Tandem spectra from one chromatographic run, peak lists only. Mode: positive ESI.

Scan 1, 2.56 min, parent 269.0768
large (over 33%) at m/z 195.048 186.050 156.012 130.030 121.026.
medium (8 to 33%) at m/z 241.041 177.024 164.056 155.047 121.068 116.032 105.071 103.016 92.052.

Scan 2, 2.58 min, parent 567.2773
large (over 33%) at m/z 567.279.
medium (8 to 33%) at m/z 564.317 551.282 549.263 481.257 457.183 415.256 177.119 153.032 133.089 109.005 89.061.
small (up to 8%) at m/z 227.048 130.095.

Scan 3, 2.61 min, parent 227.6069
large (over 33%) at m/z 207.055 205.093 183.080 163.029 161.066.
medium (8 to 33%) at m/z 225.067 196.091 189.044 181.039 180.102 174.076 145.019 139.055.
small (up to 8%) at m/z 126.043.

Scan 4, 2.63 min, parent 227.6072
large (over 33%) at m/z 207.056 205.094 183.080 161.067.
medium (8 to 33%) at m/z 225.065 206.095 189.045 174.075 163.029 148.059 145.019 139.053 89.061.
small (up to 8%) at m/z 181.038.

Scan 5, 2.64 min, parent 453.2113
large (over 33%) at m/z 451.215.
medium (8 to 33%) at m/z 453.213 393.210.

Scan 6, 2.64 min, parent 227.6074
large (over 33%) at m/z 205.093 183.079 163.028 161.067 139.053.
medium (8 to 33%) at m/z 208.101 208.059 207.057 189.047 181.040 126.047 124.084 120.083.
small (up to 8%) at m/z 180.102.

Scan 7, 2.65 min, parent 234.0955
large (over 33%) at m/z 234.095.
medium (8 to 33%) at m/z 205.091 183.082 161.074 155.040.
small (up to 8%) at m/z 224.953 213.076 206.092 194.955 179.004 166.053 147.038 123.077 74.976.

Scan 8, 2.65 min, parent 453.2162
large (over 33%) at m/z 451.216.
medium (8 to 33%) at m/z 453.216 393.211.

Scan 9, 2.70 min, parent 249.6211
large (over 33%) at m/z 227.105 207.055 205.094 183.079 161.065.
medium (8 to 33%) at m/z 233.071 225.069 196.091 189.044 174.073 163.028 145.017 139.053.
small (up to 8%) at m/z 181.037.

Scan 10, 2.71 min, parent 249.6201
large (over 33%) at m/z 227.107 207.056 205.092 183.080.
medium (8 to 33%) at m/z 233.071 218.102 189.043 181.039 163.028 161.066 145.017 139.053.
small (up to 8%) at m/z 196.088 174.071.

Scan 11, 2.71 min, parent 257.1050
large (over 33%) at m/z 257.106 205.017 182.060 147.041.
medium (8 to 33%) at m/z 249.048 235.087 204.072 196.092 184.039 179.001 160.988 160.049 142.983 138.033.

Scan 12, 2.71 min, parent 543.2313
large (over 33%) at m/z 497.227.
medium (8 to 33%) at m/z 498.232 453.200 277.094 251.081 233.071 207.057.
small (up to 8%) at m/z 454.203 409.182 321.125 303.114 252.085 189.046 145.019.

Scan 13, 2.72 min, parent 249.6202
large (over 33%) at m/z 227.106 207.056 205.092.
medium (8 to 33%) at m/z 233.071 183.080 181.039 174.074 163.030 161.066 145.018.
small (up to 8%) at m/z 218.103 196.091 189.044 160.060.

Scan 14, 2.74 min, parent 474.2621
large (over 33%) at m/z 459.281 133.087 89.061.
medium (8 to 33%) at m/z 460.284 177.114.
small (up to 8%) at m/z 415.255 371.228 265.166 221.140 134.092 103.040 87.046.

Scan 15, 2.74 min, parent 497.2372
large (over 33%) at m/z 495.241.
medium (8 to 33%) at m/z 497.241 437.238.
small (up to 8%) at m/z 438.239.

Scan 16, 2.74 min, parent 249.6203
large (over 33%) at m/z 227.108 207.056 205.092 183.080 161.065.
medium (8 to 33%) at m/z 233.072 189.045 181.040 163.027 145.016 139.052 124.991.
small (up to 8%) at m/z 126.046 119.007.

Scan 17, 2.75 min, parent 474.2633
large (over 33%) at m/z 459.280 133.087 89.061.
medium (8 to 33%) at m/z 460.284 177.113.
small (up to 8%) at m/z 415.255 371.228 309.191 265.165 221.139 134.091 131.072 103.040 87.045.

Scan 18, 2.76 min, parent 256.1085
large (over 33%) at m/z 256.107.
medium (8 to 33%) at m/z 251.073 233.075 208.056 174.078 167.088 161.067 160.055 155.027 148.055 146.043 145.107 97.068 89.061.

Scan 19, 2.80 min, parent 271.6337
large (over 33%) at m/z 251.081 249.119 233.072 227.107 207.056.
medium (8 to 33%) at m/z 205.092 196.089 189.045 183.081 163.028 161.065 145.019 139.055 89.062.

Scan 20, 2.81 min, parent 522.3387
large (over 33%) at m/z 520.333 503.307 133.087 89.061.
medium (8 to 33%) at m/z 504.310 221.140 177.113.
small (up to 8%) at m/z 522.338 505.311 459.282 309.191 265.166 134.091 87.045.

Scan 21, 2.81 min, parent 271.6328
large (over 33%) at m/z 249.118 233.071 207.056.
medium (8 to 33%) at m/z 251.080 240.117 227.106 218.099 205.095 189.045 183.082 174.075 163.029 161.066 145.018.

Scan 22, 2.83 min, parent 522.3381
large (over 33%) at m/z 520.333 503.307 133.087 89.061.
medium (8 to 33%) at m/z 504.310 177.113.
small (up to 8%) at m/z 522.338 505.311 459.281 309.193 265.166 221.140 134.090 87.045.

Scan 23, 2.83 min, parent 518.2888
large (over 33%) at m/z 503.307 133.087 89.061.
medium (8 to 33%) at m/z 504.310 177.113.
small (up to 8%) at m/z 459.281 415.254 309.191 265.164 221.140 134.091 131.071 103.040 87.045.

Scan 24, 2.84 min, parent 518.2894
large (over 33%) at m/z 503.308 133.087 89.061.
medium (8 to 33%) at m/z 504.310 177.113.
small (up to 8%) at m/z 459.282 415.252 309.193 265.166 221.139 175.099 134.091 103.041 87.046.

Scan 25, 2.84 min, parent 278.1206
large (over 33%) at m/z 278.122.
medium (8 to 33%) at m/z 249.121 205.089 205.020 183.078 182.058 174.080 168.055 152.062 151.033 146.044 139.057 138.036 87.048.

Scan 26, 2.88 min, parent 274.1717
large (over 33%) at m/z 133.088 89.061.
medium (8 to 33%) at m/z 274.172 177.117 155.100 124.083 111.075 102.068 80.054.
small (up to 8%) at m/z 221.140 199.135 168.107 146.091 131.069.

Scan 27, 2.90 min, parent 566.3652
large (over 33%) at m/z 564.360 547.333 133.087.
medium (8 to 33%) at m/z 548.337 177.114 89.061.
small (up to 8%) at m/z 566.365 549.339 503.307 309.192 265.166 221.140 134.090 87.045.

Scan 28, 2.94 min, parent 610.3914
large (over 33%) at m/z 608.385 591.359.
medium (8 to 33%) at m/z 592.362 177.114 133.087 89.061.
small (up to 8%) at m/z 610.391 593.362 221.140 87.045.

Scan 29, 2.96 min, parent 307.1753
large (over 33%) at m/z 144.077 133.087 89.061.
medium (8 to 33%) at m/z 263.113 221.135 219.081 193.066 188.104 177.115 166.091 164.070 155.102 145.086.
small (up to 8%) at m/z 167.827.

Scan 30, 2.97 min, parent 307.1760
large (over 33%) at m/z 177.116 166.091 144.080 133.086 89.060.
medium (8 to 33%) at m/z 283.173 241.136 232.134 221.136 188.106 165.083 164.072 136.080 134.089.

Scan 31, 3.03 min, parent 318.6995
large (over 33%) at m/z 177.113 133.087 89.061.
medium (8 to 33%) at m/z 155.101 146.096 124.083 102.069 80.056.
small (up to 8%) at m/z 221.138 199.127 168.108 111.074 90.064 87.045.

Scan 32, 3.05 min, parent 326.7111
large (over 33%) at m/z 177.113 133.088 89.061.
medium (8 to 33%) at m/z 318.195 221.142 199.127 155.100 144.078 134.091 124.080 102.068 80.055.
small (up to 8%) at m/z 166.092 146.095.

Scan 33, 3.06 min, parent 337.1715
large (over 33%) at m/z 337.171.
medium (8 to 33%) at m/z 315.162 133.088 89.061.
small (up to 8%) at m/z 329.191 277.097 251.083 233.073 207.055 188.104 177.112 166.092 164.071 144.080.

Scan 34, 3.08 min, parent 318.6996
large (over 33%) at m/z 177.113 133.087 89.061.
medium (8 to 33%) at m/z 155.101 146.096 124.082 102.070 80.056.
small (up to 8%) at m/z 317.190 303.136 243.114 199.127 164.109 90.062.

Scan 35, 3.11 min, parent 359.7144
large (over 33%) at m/z 188.105 177.113 166.093 144.079 133.087 89.061.
medium (8 to 33%) at m/z 351.705 351.202 340.713 340.212 232.130 221.136 210.117 207.055.

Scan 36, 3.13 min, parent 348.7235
large (over 33%) at m/z 177.115 133.087 89.061.
medium (8 to 33%) at m/z 340.211 221.140 199.129 155.101 124.081 102.070 80.056.
small (up to 8%) at m/z 243.155 164.109 146.096 87.046.

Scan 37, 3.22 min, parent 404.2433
large (over 33%) at m/z 395.228 188.106 177.114 166.091 133.087 89.061.
medium (8 to 33%) at m/z 395.731 385.240 384.738 254.146 232.132 221.140 210.118 144.079.

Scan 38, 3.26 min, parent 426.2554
large (over 33%) at m/z 417.242 188.105 177.114 166.092 133.087 89.061.
medium (8 to 33%) at m/z 417.743 415.265 406.751 232.129 221.141 210.119 144.079 134.089.

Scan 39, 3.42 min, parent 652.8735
large (over 33%) at m/z 652.866 644.364 642.388 641.886 177.111 133.087 89.061.
medium (8 to 33%) at m/z 650.395 644.862 642.894 633.875 633.367 481.263 437.235.

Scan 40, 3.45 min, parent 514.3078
large (over 33%) at m/z 177.113 133.087 89.061.
medium (8 to 33%) at m/z 514.307 505.796 505.294 503.319 502.817 265.167 232.132 221.141 210.117 199.125 144.079.

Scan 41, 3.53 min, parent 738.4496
large (over 33%) at m/z 738.450 732.908 732.417 730.941 730.436 729.937 133.087 89.060.
medium (8 to 33%) at m/z 733.419 731.437 721.925 721.433 177.113 87.046.

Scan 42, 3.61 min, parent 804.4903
large (over 33%) at m/z 804.487 798.452 796.984 796.473 795.974 177.116 133.087 89.060.
medium (8 to 33%) at m/z 798.963 797.484 569.334 525.281 437.236 95.048.

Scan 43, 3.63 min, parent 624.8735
large (over 33%) at m/z 622.029.
medium (8 to 33%) at m/z 623.031 133.088 89.061.
small (up to 8%) at m/z 621.897 621.396 615.360 613.385 540.008 477.989 393.974 267.940 245.937 177.114.

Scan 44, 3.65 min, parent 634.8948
large (over 33%) at m/z 177.114 133.087 89.061.
medium (8 to 33%) at m/z 634.900 633.342 626.386 265.166 252.168 243.155 221.138 199.128 178.117 161.118 87.047.

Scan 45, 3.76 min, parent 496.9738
large (over 33%) at m/z 177.113 133.087 89.061.
medium (8 to 33%) at m/z 221.140 210.116 199.126 166.093 155.100 146.096 134.090 124.081 102.068 87.047 80.056.

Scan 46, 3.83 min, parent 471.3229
large (over 33%) at m/z 471.325.
medium (8 to 33%) at m/z 453.311.
small (up to 8%) at m/z 455.302 454.315 453.232 436.299 435.298 417.289 409.325 407.302 355.266 355.236 297.194 123.094.

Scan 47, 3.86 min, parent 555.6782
large (over 33%) at m/z 221.141 199.126 177.114 133.087 89.061.
medium (8 to 33%) at m/z 243.152 215.129 188.106 166.090 155.101 144.080 124.083 102.069 87.046.

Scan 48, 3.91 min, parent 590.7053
large (over 33%) at m/z 177.113 133.088 89.060.
medium (8 to 33%) at m/z 265.166 243.152 221.139 199.128 188.102 146.090 144.077 124.083 102.069 87.046.
small (up to 8%) at m/z 155.100.

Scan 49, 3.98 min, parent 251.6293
large (over 33%) at m/z 240.120 182.052.
medium (8 to 33%) at m/z 250.117 249.122 240.305 221.106 221.020 217.119 213.102 209.121 195.071 194.063 160.063 129.072.

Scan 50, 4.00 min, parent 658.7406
large (over 33%) at m/z 177.113 133.089 89.060.
medium (8 to 33%) at m/z 657.079 656.732 656.098 327.206 317.708 265.169 243.153 221.135 199.129 144.078 102.070.

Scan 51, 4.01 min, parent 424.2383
large (over 33%) at m/z 387.255 371.258 369.243.
medium (8 to 33%) at m/z 405.263 389.264 388.257 372.262 370.248 353.248 351.233 341.253 335.239 323.238 211.150.

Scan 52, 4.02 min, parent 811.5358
large (over 33%) at m/z 405.264 387.254 371.259 369.244.
medium (8 to 33%) at m/z 406.268 389.268 388.258 372.262 370.248 353.248 351.233 341.249 335.239 323.238.

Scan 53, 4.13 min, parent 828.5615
large (over 33%) at m/z 427.248 422.289 407.275 405.264 389.267 387.253 351.234.
medium (8 to 33%) at m/z 424.306 423.296 388.258 371.258 370.250 369.243 353.248.

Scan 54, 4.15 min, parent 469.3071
large (over 33%) at m/z 469.305.
medium (8 to 33%) at m/z 452.309 451.294 433.284 428.254 427.247.
small (up to 8%) at m/z 456.308 434.311 407.309 371.254 215.127 177.115 149.098 133.086.

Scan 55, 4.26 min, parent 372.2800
large (over 33%) at m/z 172.135.
medium (8 to 33%) at m/z 372.275 355.262.
small (up to 8%) at m/z 337.245 309.324 221.160 207.142 199.148 173.138 161.129 157.101 145.102 126.131 114.057.

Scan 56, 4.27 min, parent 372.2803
large (over 33%) at m/z 172.135.
medium (8 to 33%) at m/z 372.278 355.265.
small (up to 8%) at m/z 362.161 250.173 211.158 161.130 150.141 145.101 141.076 139.016 133.100 121.100 107.089.

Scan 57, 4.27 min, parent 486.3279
large (over 33%) at m/z 486.324 469.304 143.108.
medium (8 to 33%) at m/z 483.356 483.254 459.203 401.310 395.239 373.289 351.246 280.932 144.110 102.070 89.057.

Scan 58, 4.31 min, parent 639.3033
large (over 33%) at m/z 639.306 516.240 429.168 301.157.
medium (8 to 33%) at m/z 431.181 430.169 413.175 401.167 303.163 302.152 284.155 177.115 133.087 89.061.

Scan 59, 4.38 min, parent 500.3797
large (over 33%) at m/z 500.375 483.350 175.134 117.091.
medium (8 to 33%) at m/z 498.356 484.362 465.350 443.197 425.305 369.245 233.175 135.119 133.087 115.076.

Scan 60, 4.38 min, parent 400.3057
large (over 33%) at m/z 200.166.
medium (8 to 33%) at m/z 398.338 398.265 182.156.
small (up to 8%) at m/z 398.293 385.232 380.750 331.179 201.167 163.118 159.126 133.970 98.061 88.023.

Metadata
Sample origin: Homo sapiens
Mass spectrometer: maXis
Study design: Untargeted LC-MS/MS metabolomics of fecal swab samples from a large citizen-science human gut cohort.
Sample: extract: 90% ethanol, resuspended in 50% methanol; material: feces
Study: AmericanGut3K dataset
MassIVE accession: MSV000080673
